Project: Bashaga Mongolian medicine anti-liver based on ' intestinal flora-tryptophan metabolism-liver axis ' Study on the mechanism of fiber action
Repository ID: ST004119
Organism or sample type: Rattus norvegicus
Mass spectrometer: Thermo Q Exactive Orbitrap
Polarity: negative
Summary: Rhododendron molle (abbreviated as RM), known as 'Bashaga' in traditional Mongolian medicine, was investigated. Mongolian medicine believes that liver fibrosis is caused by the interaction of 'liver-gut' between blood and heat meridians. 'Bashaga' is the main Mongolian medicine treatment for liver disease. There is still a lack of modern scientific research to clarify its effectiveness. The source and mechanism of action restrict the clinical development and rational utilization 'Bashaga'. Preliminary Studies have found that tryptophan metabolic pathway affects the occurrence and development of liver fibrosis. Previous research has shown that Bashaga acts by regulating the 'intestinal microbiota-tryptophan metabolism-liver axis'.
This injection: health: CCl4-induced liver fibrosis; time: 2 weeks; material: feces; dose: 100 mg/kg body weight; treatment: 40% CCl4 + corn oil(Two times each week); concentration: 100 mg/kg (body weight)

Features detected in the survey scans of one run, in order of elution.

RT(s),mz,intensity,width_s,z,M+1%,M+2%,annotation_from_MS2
220,401.0906,2.3e6,6,-,-,-,
220,289.1655,1.9e6,11,1,14,-,
220,447.1299,1.6e6,8,1,34,-,
220,405.1196,1.3e6,11,1,23,-,
220,379.2125,1.3e6,32,1,24,-,
220,419.2108,1.0e6,15,-,-,-,
220,381.1917,1.0e6,13,1,21,-,
220,591.3185,9.1e5,11,1,49,-,
220,283.1550,6.7e5,41,-,-,-,
222,387.1084,1.4e7,11,1,22,-,
222,403.1031,1.1e7,11,1,22,-,
222,383.1281,6.0e6,8,1,19,-,
222,471.2420,2.7e6,13,-,-,-,
222,275.1863,1.9e6,11,-,-,-,
222,423.1692,1.2e6,21,1,20,-,
222,299.1498,1.1e6,11,-,-,-,
222,271.1550,8.5e5,30,-,-,-,
222,353.1272,8.4e5,13,-,-,-,
224,385.1437,2.6e7,11,1,17,4,
224,395.1709,2.4e6,11,-,-,-,
224,162.0550,2.4e6,8,-,-,-,
224,529.3381,1.2e6,28,1,27,-,
224,483.1295,1.2e6,11,-,-,-,
224,359.2074,1.2e6,21,1,21,-,
224,541.2078,7.3e5,13,1,32,-,
224,363.1810,7.0e5,8,-,-,-,
224,263.0958,6.9e5,15,-,-,-,
226,315.1237,8.2e6,8,1,18,-,
226,361.1292,5.4e6,11,1,18,-,
226,403.2336,9.5e5,23,-,-,-,
226,412.1034,8.8e5,8,-,-,-,
226,317.1062,7.6e5,13,-,-,-,
226,283.1185,7.2e5,13,-,-,-,
226,351.1812,6.9e5,11,-,-,-,
228,285.1131,2.4e7,8,1,19,-,
228,329.1029,2.1e7,11,1,17,3,
228,337.0387,4.1e6,8,1,18,-,
228,343.2123,3.3e6,15,1,16,-,
228,347.2436,2.1e6,15,1,15,-,
228,165.0546,2.0e6,8,-,-,-,
228,251.0592,1.9e6,8,-,-,-,
228,241.1229,1.8e6,11,-,-,-,
228,265.0751,1.4e6,11,-,-,-,
228,245.1390,1.4e6,13,-,-,-,
228,392.0983,1.1e6,13,1,18,-,
228,321.1817,8.6e5,11,-,-,-,
228,497.3121,8.0e5,28,1,38,-,
228,481.1646,7.8e5,8,-,-,-,
228,351.0845,7.0e5,8,-,-,-,
228,469.2261,6.8e5,8,-,-,-,
230,129.0544,5.6e6,11,1,7,-,
230,357.0978,3.7e6,11,1,19,-,
230,273.1707,3.1e6,11,1,15,-,
230,347.1138,2.2e6,17,1,24,-,
230,171.0652,1.3e6,8,-,-,-,
230,491.2857,1.1e6,15,-,-,-,
230,421.1518,1.0e6,15,-,-,-,
230,195.0654,9.3e5,8,-,-,-,
230,437.2540,7.7e5,23,1,26,-,
230,313.1080,7.0e5,6,-,-,-,
232,391.1399,1.7e6,17,1,19,-,
232,501.2161,1.2e6,23,1,26,-,
232,365.2331,1.0e6,11,-,-,-,
232,319.0676,8.6e5,9,-,-,-,
232,385.0931,7.7e5,11,-,-,-,
232,551.3225,7.4e5,17,1,37,-,
232,271.1914,6.6e5,11,-,-,-,
235,389.1240,3.4e7,11,1,22,3,
235,187.0966,6.5e6,9,-,-,-,
235,345.2279,2.7e6,19,1,27,-,
235,317.1966,2.1e6,9,1,21,-,
235,297.0765,2.0e6,6,-,-,-,
235,319.1660,1.3e6,9,-,-,-,
235,527.3222,1.2e6,23,-,-,-,
235,472.2448,1.2e6,9,1,32,-,
235,513.3430,1.2e6,56,1,29,-,
235,601.2293,9.4e5,11,1,39,-,
235,492.2957,9.1e5,11,1,50,-,
235,411.2387,9.0e5,15,1,24,-,
235,319.1218,8.7e5,17,-,-,-,
235,293.1066,8.3e5,13,-,-,-,
235,291.0907,8.2e5,13,-,-,-,
235,359.1139,7.5e5,17,-,-,-,
235,525.3068,7.0e5,28,-,-,-,
235,411.1056,6.8e5,9,-,-,-,
237,481.3169,2.0e6,32,-,-,-,
237,405.1566,1.8e6,26,1,23,-,
237,419.1346,1.6e6,11,1,24,-,
237,389.2544,1.5e6,21,1,20,-,
237,345.1341,1.1e6,11,-,-,-,
237,303.2174,1.1e6,11,-,-,-,
237,387.1490,1.1e6,21,1,19,-,
237,512.2681,1.0e6,11,-,-,-,
237,339.1809,8.4e5,17,-,-,-,
237,301.1078,7.5e5,6,-,-,-,
237,385.2230,6.7e5,47,1,19,-,
239,445.2260,8.4e5,11,-,-,-,
239,447.1294,7.8e5,13,-,-,-,
239,687.2695,7.7e5,11,-,-,-,
239,599.2130,7.0e5,13,1,37,-,
239,419.0806,6.8e5,13,-,-,-,
239,581.1661,6.6e5,11,-,-,-,
241,361.1655,6.1e6,9,1,20,-,
241,583.1815,4.9e6,13,1,35,8,
241,375.1446,3.6e6,11,1,24,-,
241,301.1442,1.5e6,9,-,-,-,
241,537.3428,1.3e6,15,1,31,-,
241,393.2757,8.3e5,9,-,-,-,
241,569.2024,7.7e5,17,1,27,-,
241,199.0967,7.0e5,13,-,-,-,
243,393.1951,3.2e6,13,1,19,-,
243,485.2211,2.5e6,13,1,24,-,
243,355.1218,1.8e6,13,-,-,-,
243,387.2387,1.3e6,30,1,22,-,
243,479.3011,1.2e6,41,1,35,-,
243,467.2645,1.0e6,26,1,25,-,
243,633.2927,1.0e6,13,1,43,-,
243,385.1324,8.8e5,9,-,-,-,
243,377.1241,8.6e5,9,-,-,-,
243,313.1079,8.2e5,19,-,-,-,
243,509.3116,7.9e5,45,-,-,-,
243,689.2855,7.0e5,11,1,41,-,
245,421.2594,2.3e6,26,1,28,-,
245,505.3169,6.8e5,24,1,28,-,
247,673.2905,2.7e6,11,1,37,-,
247,435.1656,1.7e6,9,1,25,-,
247,363.1449,1.5e6,9,-,-,-,
247,331.1188,1.2e6,11,-,-,-,
247,359.2702,7.6e5,11,-,-,-,
247,353.2331,7.3e5,15,-,-,-,
250,201.1124,7.3e6,9,1,11,-,
250,363.2175,2.3e6,17,1,26,-,
250,365.1966,1.6e6,11,1,17,-,
250,607.3134,1.1e6,13,1,42,-,
250,343.1188,7.8e5,17,1,23,-,
250,406.1143,7.8e5,11,-,-,-,
250,585.2339,7.6e5,11,-,-,-,
252,365.2329,2.7e6,13,1,24,-,
252,567.2628,1.6e6,17,1,34,-,
252,405.1559,1.2e6,11,1,23,-,
252,281.1392,9.0e5,11,-,-,-,
252,551.2677,8.7e5,11,1,38,-,
254,519.3326,1.0e6,13,1,28,-,
256,423.2749,1.4e7,11,1,26,4,
256,469.2802,5.8e6,11,1,26,-,
256,481.1137,2.1e6,9,1,27,-,
256,403.2696,1.4e6,11,1,21,-,
256,498.2892,1.2e6,11,1,33,-,
256,403.2486,1.1e6,43,1,26,-,
256,496.2736,7.8e5,11,1,36,-,
256,433.2589,7.8e5,15,1,21,-,
256,486.2705,7.7e5,11,1,30,-,
256,373.2593,7.2e5,21,1,20,-,
256,611.3441,7.1e5,15,1,40,-,
258,345.2279,1.3e7,11,1,20,-,
258,379.2487,2.8e6,9,1,24,-,
258,511.3272,2.2e6,15,1,30,-,
258,349.2016,1.4e6,11,1,23,-,
258,367.2121,7.4e5,53,1,27,-,
258,491.3013,6.8e5,54,-,-,-,
260,285.1129,2.6e6,9,1,21,-,
260,535.3274,8.7e5,26,1,40,-,
260,493.3169,7.1e5,71,1,37,-,
260,514.2836,7.1e5,11,-,-,-,
260,435.2747,6.7e5,13,1,28,-,
262,409.1898,6.3e6,26,1,21,5,
262,305.1867,2.9e6,9,-,-,-,
262,391.1792,2.2e6,15,1,17,-,
262,429.1945,8.2e5,11,-,-,-,
262,473.3267,8.1e5,9,-,-,-,
265,555.2989,1.1e6,11,1,27,-,
265,817.5733,8.1e5,9,-,-,-,
265,419.2434,8.0e5,43,1,28,-,
265,341.1965,7.0e5,13,1,19,-,
267,407.2798,7.0e7,11,1,26,4,
267,503.3374,1.0e7,9,1,33,-,
267,331.2487,3.8e6,9,1,22,-,
267,475.2675,1.7e6,24,-,-,-,
267,443.2567,1.3e6,11,1,30,31,
267,492.2573,7.4e5,11,1,28,-,
267,244.0433,6.7e5,6,-,-,-,
269,553.2836,2.5e6,17,1,36,-,
269,367.2486,1.5e6,9,1,22,-,
269,497.3482,9.6e5,11,1,29,-,
269,215.1281,8.3e5,9,-,-,-,
271,407.1743,4.3e6,13,1,21,-,
271,489.3224,2.9e6,15,1,32,-,
271,583.2949,1.6e6,13,1,33,-,
273,365.2328,4.4e6,11,1,24,-,
273,329.2330,1.6e6,13,1,20,-,
273,448.3063,1.4e6,11,1,26,-,
273,485.2904,8.3e5,15,-,-,-,
275,581.2782,7.9e6,11,1,32,-,
275,569.3147,4.4e6,11,1,32,-,
275,315.1236,1.7e6,9,-,-,-,
275,301.2017,1.3e6,11,-,-,-,
278,453.2854,3.8e7,9,1,27,4,
278,393.1950,1.1e7,9,1,20,3,
278,815.5664,8.8e6,9,1,51,15,
278,517.3166,3.2e6,13,1,33,-,
278,357.1341,2.6e6,11,1,25,-,
278,401.0874,2.6e6,11,1,22,-,
278,421.1865,2.0e6,9,1,23,-,
278,420.1296,2.0e6,9,1,23,-,
278,375.1813,1.7e6,9,1,25,-,
278,327.1234,1.2e6,9,-,-,-,
278,567.2635,9.3e5,13,1,35,-,
278,553.2102,8.9e5,11,1,31,17,
278,837.5476,7.7e5,9,1,45,-,
278,813.5507,6.7e5,13,1,46,-,
280,487.3061,8.9e6,15,1,28,-,
280,501.3217,7.1e6,11,1,35,-,
280,465.3216,6.8e6,13,1,30,5,
280,363.2175,6.6e6,11,1,24,-,
280,297.1128,4.1e6,9,1,18,-,
280,360.1086,3.5e6,9,1,19,-,
280,451.2699,1.8e6,43,1,32,-,
280,323.1860,1.3e6,9,1,19,-,
280,390.1191,7.3e5,9,-,-,-,
282,405.2643,5.1e6,28,1,26,-,
282,503.3013,2.1e6,11,1,34,-,
282,515.3010,7.9e5,35,1,25,-,
284,473.3268,3.9e6,15,1,31,6,
284,565.2472,1.8e6,11,1,30,-,
286,291.1236,3.6e6,9,1,16,-,
286,287.2225,1.4e6,9,-,-,-,
286,500.2974,1.2e6,9,1,31,-,
288,503.3375,1.4e7,11,1,30,6,
288,229.1439,1.1e7,11,1,12,-,
288,567.2989,4.7e6,13,1,35,-,
288,473.2907,7.4e5,34,1,34,-,
288,554.3477,7.3e5,11,1,37,15,
290,331.2487,3.6e6,15,1,20,-,
290,671.2750,3.3e6,11,1,37,9,
290,526.3203,2.1e6,11,1,32,-,
290,225.1490,1.8e6,9,1,14,-,
293,489.3219,5.0e6,11,1,32,-,
293,257.0816,1.1e6,9,-,-,-,
293,160.8408,9.8e5,58,-,-,-,
295,409.1719,6.7e5,11,1,21,-,
297,453.2855,1.3e7,11,1,28,5,
297,471.3111,8.0e6,11,1,31,-,
297,375.1844,3.4e6,11,1,19,3,
297,517.3165,2.3e6,11,1,37,-,
297,485.2903,1.6e6,11,1,33,-,
297,815.5662,8.3e5,15,1,57,-,
299,407.2799,1.1e7,15,1,25,4,
299,327.2174,6.7e5,11,-,-,-,
301,521.3479,1.9e6,11,1,31,-,
304,429.2641,1.4e6,9,1,29,-,
304,122.8928,9.2e5,28,-,-,-,
306,197.8070,1.6e6,48,-,-,-,
306,195.8100,1.3e6,48,-,-,-,
306,420.2291,1.0e6,9,1,29,-,
306,199.8041,7.3e5,50,-,-,-,
308,141.8668,1.9e6,58,-,-,-,
308,385.2382,1.7e6,11,1,27,-,
308,143.8639,1.1e6,56,-,-,-,
308,485.3267,1.0e6,13,1,32,-,
310,471.2418,7.6e5,15,1,23,-,
312,503.3377,1.0e7,11,1,33,6,
312,421.2593,5.2e6,11,1,23,-,
312,579.2626,4.3e6,11,1,32,-,
312,551.2679,2.2e6,15,1,31,-,
312,499.3062,2.2e6,11,1,36,-,
314,484.3024,5.8e6,11,1,26,5,
314,387.2538,3.4e6,11,1,25,-,
314,214.8792,2.5e6,24,-,-,-,
314,187.8600,2.3e6,50,1,3,64,
314,146.9647,2.2e6,50,-,-,-,
314,433.2591,2.1e6,11,1,27,-,
314,241.8985,1.5e6,20,-,-,-,
314,467.3126,1.1e6,7,1,27,-,
314,553.3197,1.1e6,13,1,33,-,
314,195.9051,9.4e5,20,-,-,-,
314,216.8762,7.5e5,35,-,-,-,
314,421.3068,7.0e5,9,1,29,-,
317,473.3268,1.0e7,13,1,32,6,
317,435.2751,1.0e6,11,1,30,-,
319,593.3337,5.0e6,11,1,35,6,
319,221.0812,1.7e6,11,1,13,-,
319,591.3179,7.7e5,11,1,34,-,
319,488.3099,6.9e5,13,-,-,-,
321,487.3424,3.4e7,15,1,32,6,
321,501.3217,2.2e7,11,1,29,-,
321,515.3007,1.6e7,9,1,35,6,
321,535.2364,1.1e6,11,1,29,-,
321,656.3292,7.0e5,9,1,40,-,
323,572.3198,1.3e6,9,1,35,-,
323,329.2331,1.3e6,26,1,23,-,
323,498.2893,1.1e6,11,1,27,-,
327,293.1756,1.3e6,8,1,20,-,
327,490.3529,1.1e6,15,1,28,-,
327,555.3299,1.1e6,23,1,32,-,
327,457.2956,7.9e5,15,1,31,8,
329,451.2697,3.9e6,11,1,27,-,
329,465.3217,2.5e6,19,1,29,-,
329,503.2317,2.1e6,8,1,25,-,
329,445.2953,1.2e6,19,1,35,-,
329,193.0861,1.2e6,8,-,-,-,
329,399.1840,1.1e6,13,1,27,-,
331,463.3061,1.9e6,27,1,32,-,
331,391.1794,7.9e5,21,1,24,-,
334,596.3225,2.3e6,21,1,46,-,
336,565.2832,3.0e6,17,1,35,-,
336,377.1999,2.9e6,15,1,26,-,
336,485.2903,1.8e6,17,1,31,-,
336,545.2781,1.3e6,8,-,-,-,
336,126.9036,9.9e5,31,-,-,-,
336,423.2056,9.3e5,15,-,-,-,
336,525.2888,7.1e5,19,-,-,-,
336,165.0181,6.9e5,27,-,-,-,
338,539.3041,1.1e7,10,1,34,-,
338,567.2987,5.2e6,10,1,43,-,
338,487.3064,2.5e6,12,-,-,-,
338,461.2910,1.8e6,12,1,31,-,
338,447.3113,1.8e6,12,1,22,-,
338,879.6328,1.6e6,8,1,73,-,
338,553.2840,8.8e5,12,1,25,-,
338,523.2728,8.0e5,21,1,24,-,
338,459.3107,7.7e5,17,1,28,-,
338,517.3164,6.8e5,17,-,-,-,
340,437.2902,3.4e8,8,1,28,5,
340,391.2849,2.6e8,8,1,26,4,
340,783.5763,1.8e8,8,1,52,15,
340,459.2723,9.5e6,10,1,31,5,C25H40NaO6-
340,499.3059,5.3e6,12,1,34,-,
340,883.5010,5.0e6,12,1,59,23,
340,805.5581,3.0e6,8,1,56,18,
340,449.3268,2.3e6,19,1,28,-,
340,409.2957,2.1e6,8,1,20,-,
340,477.3215,1.6e6,21,-,-,-,
340,509.3112,9.8e5,10,1,16,-,
340,475.3062,9.8e5,32,-,-,-,
340,491.3376,8.6e5,21,-,-,-,
340,617.3785,8.3e5,8,-,-,-,
340,487.2365,8.2e5,8,-,-,-,
340,421.1898,7.9e5,10,-,-,-,
340,513.2887,6.8e5,19,1,29,-,
342,407.2796,1.1e7,8,1,22,-,
342,537.2150,4.8e6,21,1,38,11,
342,315.2537,2.8e6,10,1,23,-,
342,497.2935,2.6e6,8,1,22,-,
342,551.3038,2.5e6,21,1,35,-,
342,799.5706,2.3e6,8,1,41,-,
342,497.3478,1.6e6,12,1,27,-,
342,926.4823,1.6e6,12,1,66,14,
342,721.4280,1.5e6,10,1,38,-,
342,491.3008,1.2e6,12,-,-,-,
342,493.3529,1.2e6,12,1,38,-,
342,538.3527,1.1e6,8,-,-,-,
342,423.1843,9.7e5,10,-,-,-,
342,519.3325,9.2e5,12,1,51,-,
342,495.3324,8.9e5,21,-,-,-,
342,549.1028,7.7e5,6,-,-,-,
342,461.3264,6.9e5,12,1,19,-,
344,359.1893,5.3e7,8,1,20,4,
344,371.9491,1.7e6,8,-,-,-,
344,505.3532,8.1e5,14,1,38,-,
344,257.1752,8.0e5,6,-,-,-,
346,471.3109,1.5e7,10,1,32,-,
346,448.3057,2.3e6,8,-,-,-,
346,486.3178,1.5e6,8,1,30,-,
346,393.1946,1.2e6,12,1,18,-,
346,381.1715,1.0e6,15,-,-,-,
348,595.3493,7.6e7,10,1,36,8,
348,617.3309,3.6e6,10,1,41,-,
348,631.3260,1.6e6,8,1,35,32,
348,593.1295,7.2e5,8,-,-,-,
350,537.2885,2.0e7,10,1,32,-,
350,658.3449,8.7e6,10,1,38,9,
350,781.5609,5.5e6,8,1,52,-,
350,504.3690,4.6e6,11,1,29,7,
350,553.3199,3.7e6,11,1,30,-,
350,680.3268,1.0e6,8,1,33,-,
350,879.6339,1.0e6,8,-,-,-,
352,407.2105,8.5e5,15,1,21,-,
352,549.2521,8.2e5,11,1,31,-,
352,491.2098,6.6e5,9,-,-,-,
354,538.3530,2.3e6,11,1,43,7,
357,499.3060,3.2e7,11,1,30,5,
359,435.2746,1.1e8,11,1,28,4,
359,389.2693,6.3e7,11,1,26,-,
359,779.5452,1.5e7,8,1,50,-,
359,457.2568,4.2e6,11,1,22,-,
359,293.1755,4.1e6,11,1,18,-,
359,452.2648,3.5e6,8,1,28,6,
359,425.2461,2.8e6,8,1,22,30,
359,474.2467,1.7e6,11,1,22,-,
359,889.5815,1.5e6,8,-,-,-,
359,236.1048,1.1e6,8,-,-,-,
359,519.2779,8.0e5,11,1,31,-,
359,584.2833,7.0e5,11,1,29,-,
361,473.3268,3.5e6,11,1,30,-,
361,535.1995,1.8e6,13,1,29,14,
361,875.6022,8.5e5,8,1,61,-,
365,313.2381,3.5e6,9,1,19,-,
365,387.2537,1.0e6,11,1,24,27,
365,465.3214,9.2e5,13,1,32,-,
367,485.3267,1.2e7,11,1,33,-,
